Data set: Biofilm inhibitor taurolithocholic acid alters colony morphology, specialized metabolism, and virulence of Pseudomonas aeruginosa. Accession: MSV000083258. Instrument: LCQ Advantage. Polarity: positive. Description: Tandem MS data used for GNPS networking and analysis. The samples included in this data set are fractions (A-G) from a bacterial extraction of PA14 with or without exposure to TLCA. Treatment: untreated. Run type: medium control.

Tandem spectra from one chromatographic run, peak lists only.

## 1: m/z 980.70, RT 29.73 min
[281.20,0.31]
[324.95,0.31]
[342.88,0.30]
[354.74,0.32]
[355.85,0.22]
[357.87,0.13]
[358.71,0.67]
[402.71,0.12]
[428.77,1.00]
[429.72,0.43]
[502.25,0.20]
[503.83,0.37]
[962.73,0.33]
[980.71,0.14]

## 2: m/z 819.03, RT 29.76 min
[505.73,0.47]
[546.85,0.19]
[551.52,0.56]
[638.15,1.00]
[760.62,0.06]
[818.97,0.04]

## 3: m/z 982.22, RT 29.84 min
[298.27,0.18]
[313.81,0.29]
[326.50,0.18]
[344.47,0.15]
[345.50,0.16]
[358.52,0.34]
[359.46,0.32]
[360.64,0.21]
[428.69,1.00]
[429.97,0.43]
[430.77,0.33]
[503.02,0.35]
[505.01,0.25]
[950.11,0.22]

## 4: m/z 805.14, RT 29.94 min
[245.30,0.18]
[413.04,1.00]
[414.15,0.91]
[773.81,0.05]

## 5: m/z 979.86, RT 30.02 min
[280.97,0.20]
[295.03,0.11]
[325.07,0.19]
[340.86,0.13]
[344.64,0.36]
[354.90,0.23]
[358.46,1.00]
[370.76,0.15]
[428.71,0.65]
[502.32,0.15]
[502.93,0.36]
[512.23,0.12]
[632.59,0.17]
[943.82,0.20]
